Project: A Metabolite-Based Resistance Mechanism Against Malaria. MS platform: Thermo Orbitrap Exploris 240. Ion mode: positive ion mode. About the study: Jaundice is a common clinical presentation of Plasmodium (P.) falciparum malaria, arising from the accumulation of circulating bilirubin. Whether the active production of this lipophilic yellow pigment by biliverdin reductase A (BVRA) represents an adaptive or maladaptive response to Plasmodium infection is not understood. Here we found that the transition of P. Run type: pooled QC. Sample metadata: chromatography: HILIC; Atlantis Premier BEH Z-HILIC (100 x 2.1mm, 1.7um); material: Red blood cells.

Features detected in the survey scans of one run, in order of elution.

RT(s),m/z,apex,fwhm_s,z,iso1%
48,281.2107,8.8e4,5,-,-
48,288.2528,8.8e4,13,-,-
48,435.2116,8.8e4,5,-,-
48,269.1744,8.6e4,6,-,-
48,278.1592,8.3e4,6,-,-
48,354.2632,7.8e4,4,-,-
48,308.2425,7.7e4,4,-,-
48,342.2269,7.7e4,7,-,-
48,420.3312,7.6e4,18,-,-
48,237.1845,7.3e4,4,-,-
48,328.2114,7.2e4,5,-,-
48,261.1481,7.2e4,5,-,-
48,318.1905,7.1e4,12,-,-
48,279.1587,7.1e4,6,-,-
48,215.1273,7.0e4,9,-,-
48,386.2530,6.7e4,5,-,-
48,307.1898,6.5e4,6,-,-
49,269.1280,3.8e5,6,-,-
49,310.2219,3.4e5,6,-,-
49,324.2375,2.4e5,6,-,-
49,183.0777,2.0e5,4,-,-
49,392.2174,1.9e5,5,-,-
49,211.1689,1.9e5,6,-,-
49,279.1797,1.8e5,4,-,-
49,255.1124,1.8e5,5,-,-
49,296.2063,1.7e5,8,-,-
49,101.0594,1.7e5,6,-,-
49,223.1325,1.3e5,6,-,-
49,344.2425,1.2e5,6,-,-
49,251.1638,1.2e5,7,-,-
49,233.1743,1.2e5,4,-,-
49,412.3262,1.2e5,5,-,-
49,281.1743,1.2e5,8,-,-
49,369.1414,1.2e5,4,-,-
49,193.1219,1.2e5,6,-,-
49,225.1845,9.2e4,4,-,-
49,255.1586,9.2e4,8,-,-
49,316.2475,8.6e4,4,-,-
49,223.1689,8.6e4,6,-,-
49,340.2323,8.4e4,7,-,-
49,314.2320,8.4e4,5,-,-
49,198.1121,8.4e4,7,-,-
49,391.1860,8.3e4,5,-,-
49,356.2427,7.4e4,6,-,-
49,202.1424,6.5e4,22,-,-
50,80.0493,5.7e5,9,-,-
50,99.0995,4.1e5,9,-,-
50,244.1540,2.9e5,4,-,-
50,367.2683,2.8e5,6,-,-
50,235.1536,2.6e5,4,-,-
50,82.0649,2.3e5,7,-,-
50,227.1274,2.1e5,5,-,-
50,182.1536,2.0e5,4,-,-
50,665.2442,1.8e5,6,1,31
50,197.1533,1.6e5,5,-,-
50,239.1638,1.5e5,6,-,-
50,193.1583,1.5e5,5,-,-
50,272.1852,1.4e5,7,-,-
50,179.1064,1.4e5,5,-,-
50,225.1482,1.3e5,6,-,-
50,267.1587,1.2e5,6,-,-
50,443.2321,1.1e5,6,-,-
50,478.1962,8.8e4,7,-,-
50,300.1802,8.4e4,6,-,-
50,205.1220,8.2e4,6,-,-
50,241.1431,7.5e4,6,-,-
50,288.2165,7.0e4,4,-,-
50,542.2491,6.7e4,5,-,-
50,221.1169,6.7e4,4,-,-
50,79.0415,6.5e4,4,-,-
50,183.1011,6.2e4,7,-,-
50,226.1798,5.6e5,5,-,-
50,345.1439,5.0e5,7,1,22
50,207.1588,4.2e5,4,-,-
50,375.1544,4.0e5,8,1,20
50,272.1125,3.4e5,3,-,-
50,184.0965,3.1e5,4,-,-
50,249.1693,3.0e5,3,-,-
50,354.2845,2.9e5,5,-,-
50,194.0808,2.4e5,7,-,-
50,231.1587,1.7e5,4,-,-
50,152.0704,1.7e5,5,-,-
50,266.1958,1.3e5,4,-,-
50,480.2124,1.3e5,6,-,-
50,479.2043,1.2e5,7,-,-
50,167.1063,1.2e5,5,-,-
50,224.1854,1.1e5,4,-,-
50,252.2166,1.0e5,5,-,-
50,624.1694,9.7e4,8,-,-
50,347.1823,9.4e4,4,-,-
50,370.2792,9.3e4,5,-,-
50,211.1325,9.0e4,8,-,-
50,209.1168,8.9e4,7,-,-
50,115.0751,8.8e4,6,-,-
50,242.2838,8.2e4,5,-,-
50,330.2269,8.2e4,9,-,-
50,239.1273,7.1e4,9,-,-
50,657.2544,7.1e4,6,-,-
51,191.1063,2.5e5,5,-,-
51,200.1641,2.2e5,6,-,-
51,216.1954,1.6e5,3,-,-
51,116.1067,1.2e5,18,-,-
51,540.2331,1.1e5,6,-,-
51,599.2487,1.0e5,7,-,-
51,183.1376,9.8e4,6,-,-
51,256.2995,9.3e4,7,-,-
51,288.1802,9.0e4,7,-,-
51,356.2637,9.0e4,7,-,-
51,195.1012,8.4e4,5,-,-
51,253.1431,8.2e4,9,-,-
51,153.0907,6.3e4,4,-,-
51,180.1015,6.3e4,11,-,-
51,330.1907,6.2e4,5,-,-
52,296.2426,5.5e5,4,-,-
52,209.0934,5.4e5,4,-,-
52,295.2110,3.9e5,4,-,-
52,377.1700,3.2e5,6,-,-
52,177.0907,2.1e5,6,-,-
52,316.1174,2.1e5,5,-,-
52,299.1385,2.1e5,9,-,-
52,228.2681,1.9e5,7,-,-
52,312.2376,1.8e5,4,-,-
52,230.1747,1.3e5,8,-,-
52,186.1485,1.3e5,5,-,-
52,395.1806,9.7e4,6,-,-
52,422.2280,9.5e4,5,-,-
52,228.1590,8.3e4,8,-,-
52,471.1750,8.1e4,5,-,-
52,274.2009,7.2e4,5,-,-
52,169.1220,7.0e4,5,-,-
53,224.0913,5.7e5,4,-,-
53,317.1126,4.5e5,4,-,-
53,172.1329,4.3e5,8,-,-
53,193.1067,3.6e5,4,-,-
53,242.1019,2.7e5,7,-,-
53,284.1699,2.5e5,4,-,-
53,331.1647,2.1e5,5,-,-
53,210.1333,2.1e5,6,-,-
53,198.1485,1.9e5,5,-,-
53,342.2116,1.8e5,6,-,-
53,355.1257,1.8e5,5,-,-
53,528.2331,1.7e5,5,-,-
53,191.1274,1.6e5,4,-,-
53,216.1590,1.5e5,6,-,-
53,268.2114,1.1e5,11,-,-
53,409.1598,1.1e5,7,-,-
53,240.0863,1.1e5,7,-,-
53,281.1591,1.1e5,5,-,-
53,524.2016,1.0e5,6,-,-
53,285.1229,9.5e4,5,-,-
53,408.2487,8.3e4,4,-,-
53,371.0997,7.8e4,5,-,-
53,155.1064,7.5e4,9,-,-
53,416.2667,7.2e4,4,-,-
53,217.1430,7.0e4,4,-,-
54,393.1650,5.0e5,6,1,19
54,223.1536,4.9e5,7,-,-
54,422.3257,3.6e5,5,-,-
54,412.3413,3.4e5,5,-,-
54,268.1750,3.2e5,4,-,-
54,450.3570,2.7e5,5,1,26
54,210.1121,2.5e5,7,-,-
54,87.0438,2.3e5,4,-,-
54,378.2017,2.2e5,5,-,-
54,448.3412,2.0e5,5,-,-
54,312.2012,1.8e5,4,-,-
54,445.2872,1.8e5,4,-,-
54,223.1172,1.7e5,4,-,-
54,489.3132,1.4e5,4,-,-
54,421.1597,1.3e5,4,-,-
54,370.2428,1.2e5,4,-,-
54,228.1226,1.2e5,6,-,-
54,467.3002,1.1e5,5,-,-
54,252.1802,1.0e5,7,-,-
54,494.1912,1.0e5,6,-,-
54,511.3265,9.8e4,4,-,-
54,265.1642,9.6e4,6,-,-
54,407.1805,9.2e4,7,-,-
54,173.1168,9.1e4,4,-,-
54,647.2697,8.7e4,6,-,-
54,376.1959,8.5e4,6,-,-
54,504.3191,7.9e4,5,-,-
54,548.3453,7.4e4,4,-,-
54,332.2062,6.9e4,13,-,-
55,270.1907,5.8e5,4,-,-
55,226.1070,5.5e5,4,-,-
55,214.2525,4.6e5,6,-,-
55,633.2541,2.6e5,5,1,44
55,300.2891,2.6e5,5,-,-
55,274.1280,2.5e5,4,-,-
55,401.2611,2.4e5,6,-,-
55,370.2944,2.3e5,4,-,-
55,450.3779,2.2e5,5,-,-
55,224.1489,2.1e5,6,-,-
55,244.1175,1.8e5,9,-,-
55,358.2429,1.7e5,4,-,-
55,117.0907,1.5e5,4,-,-
55,512.2017,1.2e5,5,-,-
55,154.0860,1.1e5,5,-,-
55,342.2479,1.0e5,5,-,-
